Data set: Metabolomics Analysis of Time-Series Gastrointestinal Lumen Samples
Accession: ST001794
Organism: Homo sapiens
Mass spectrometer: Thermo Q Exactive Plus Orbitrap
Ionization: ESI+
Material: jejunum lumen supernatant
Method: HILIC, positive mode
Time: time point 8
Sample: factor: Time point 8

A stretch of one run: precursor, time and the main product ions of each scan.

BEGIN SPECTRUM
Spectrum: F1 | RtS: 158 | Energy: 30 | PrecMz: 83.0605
Peak m/z  norm. int.
56.0499  2
83.0605  100
END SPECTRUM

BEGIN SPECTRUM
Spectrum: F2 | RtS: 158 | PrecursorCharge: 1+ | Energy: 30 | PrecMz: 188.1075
Peak m/z  norm. int.
107.0014  1
188.1075  100
END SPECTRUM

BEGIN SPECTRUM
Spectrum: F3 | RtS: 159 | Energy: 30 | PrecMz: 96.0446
Peak m/z  norm. int.
79.0418  27
96.0446  100
END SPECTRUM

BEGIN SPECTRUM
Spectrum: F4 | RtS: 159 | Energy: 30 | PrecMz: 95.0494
Peak m/z  norm. int.
67.0543  23
95.0494  100
END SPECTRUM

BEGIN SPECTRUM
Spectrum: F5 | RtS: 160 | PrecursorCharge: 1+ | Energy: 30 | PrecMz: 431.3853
Peak m/z  norm. int.
81.0698  88
83.0858  98
86.9700  74
163.1495  75
175.1486  90
228.1975  100
END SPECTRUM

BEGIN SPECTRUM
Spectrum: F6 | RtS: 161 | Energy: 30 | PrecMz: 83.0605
Peak m/z  norm. int.
56.0499  2
83.0605  100
END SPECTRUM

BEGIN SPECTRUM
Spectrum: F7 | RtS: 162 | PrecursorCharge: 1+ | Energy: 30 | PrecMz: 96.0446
Peak m/z  norm. int.
79.0418  27
96.0446  100
END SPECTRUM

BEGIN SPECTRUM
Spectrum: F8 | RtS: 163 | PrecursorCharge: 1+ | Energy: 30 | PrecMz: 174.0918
Peak m/z  norm. int.
174.0918  100
174.1264  2
END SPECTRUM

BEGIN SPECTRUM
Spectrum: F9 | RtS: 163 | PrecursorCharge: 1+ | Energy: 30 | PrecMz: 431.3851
Peak m/z  norm. int.
81.0701  99
93.0703  57
95.0856  100
175.1498  48
193.1589  58
210.7880  60
228.1968  83
229.8157  50
242.7374  44
334.8780  48
428.0343  52
END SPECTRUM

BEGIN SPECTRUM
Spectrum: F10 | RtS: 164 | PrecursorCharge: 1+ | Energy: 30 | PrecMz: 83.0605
Peak m/z  norm. int.
56.0499  2
83.0605  100
END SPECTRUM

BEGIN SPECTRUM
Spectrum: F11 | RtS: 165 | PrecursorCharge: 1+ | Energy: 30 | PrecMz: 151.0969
Peak m/z  norm. int.
89.0598  100
151.0978  3
END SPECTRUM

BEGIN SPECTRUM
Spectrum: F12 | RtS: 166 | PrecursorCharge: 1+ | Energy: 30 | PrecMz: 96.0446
Peak m/z  norm. int.
79.0418  26
96.0446  100
END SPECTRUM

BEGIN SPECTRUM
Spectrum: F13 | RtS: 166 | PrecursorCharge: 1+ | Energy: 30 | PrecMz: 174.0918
Peak m/z  norm. int.
174.0566  1
174.0638  1
174.0917  100
174.1284  1
END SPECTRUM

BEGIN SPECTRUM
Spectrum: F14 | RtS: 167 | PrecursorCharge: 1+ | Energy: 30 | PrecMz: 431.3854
Peak m/z  norm. int.
81.0700  98
109.1020  61
197.0950  60
228.1974  100
END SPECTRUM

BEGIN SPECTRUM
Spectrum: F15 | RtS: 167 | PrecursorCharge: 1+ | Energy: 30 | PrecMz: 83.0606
Peak m/z  norm. int.
56.0499  2
83.0605  100
END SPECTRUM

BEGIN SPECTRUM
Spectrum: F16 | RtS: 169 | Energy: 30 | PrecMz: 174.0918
Peak m/z  norm. int.
174.0555  1
174.0917  100
174.1279  2
END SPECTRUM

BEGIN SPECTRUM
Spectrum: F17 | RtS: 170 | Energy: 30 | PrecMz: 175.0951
Peak m/z  norm. int.
85.0291  1
175.0953  100
END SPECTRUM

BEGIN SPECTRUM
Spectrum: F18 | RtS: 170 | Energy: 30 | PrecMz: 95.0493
Peak m/z  norm. int.
67.0543  10
95.0496  100
END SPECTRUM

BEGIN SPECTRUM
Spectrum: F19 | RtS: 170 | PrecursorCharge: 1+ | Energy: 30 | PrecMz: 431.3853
Peak m/z  norm. int.
67.0544  80
73.9172  40
81.0700  100
83.0856  51
95.0858  100
193.1563  53
353.3074  56
END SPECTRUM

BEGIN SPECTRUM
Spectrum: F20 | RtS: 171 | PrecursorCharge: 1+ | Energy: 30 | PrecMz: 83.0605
Peak m/z  norm. int.
56.0499  2
83.0605  100
END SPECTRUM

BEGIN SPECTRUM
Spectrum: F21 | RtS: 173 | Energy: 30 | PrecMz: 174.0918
Peak m/z  norm. int.
174.0638  1
174.0918  100
174.1266  3
END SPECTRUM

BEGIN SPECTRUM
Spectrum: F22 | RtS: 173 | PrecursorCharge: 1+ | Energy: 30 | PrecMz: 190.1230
Peak m/z  norm. int.
102.0552  2
172.0976  1
190.1232  100
END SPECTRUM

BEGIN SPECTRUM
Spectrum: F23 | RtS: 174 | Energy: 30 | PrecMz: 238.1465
Peak m/z  norm. int.
177.9931  95
192.1035  50
220.0976  100
END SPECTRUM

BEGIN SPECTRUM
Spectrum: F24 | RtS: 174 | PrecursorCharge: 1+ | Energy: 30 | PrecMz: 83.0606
Peak m/z  norm. int.
56.0498  2
83.0605  100
END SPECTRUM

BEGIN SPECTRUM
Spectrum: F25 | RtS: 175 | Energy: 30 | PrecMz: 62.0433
Peak m/z  norm. int.
61.9270  1
62.0371  55
62.0433  100
END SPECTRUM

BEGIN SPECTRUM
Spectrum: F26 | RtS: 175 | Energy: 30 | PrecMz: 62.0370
Peak m/z  norm. int.
62.0371  56
62.0432  100
END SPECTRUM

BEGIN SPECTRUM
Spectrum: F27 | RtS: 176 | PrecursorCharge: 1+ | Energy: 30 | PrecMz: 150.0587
Peak m/z  norm. int.
86.0602  100
90.0376  7
108.0477  3
END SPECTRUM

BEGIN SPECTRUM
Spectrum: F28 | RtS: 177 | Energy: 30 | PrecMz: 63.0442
Peak m/z  norm. int.
50.0395  1
63.0442  100
END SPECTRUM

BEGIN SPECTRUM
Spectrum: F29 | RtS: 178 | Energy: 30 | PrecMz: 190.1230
Peak m/z  norm. int.
134.0073  1
164.1720  1
190.1231  100
END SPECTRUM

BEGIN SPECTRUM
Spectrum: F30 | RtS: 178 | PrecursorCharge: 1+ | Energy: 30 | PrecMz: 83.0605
Peak m/z  norm. int.
56.0498  2
83.0605  100
END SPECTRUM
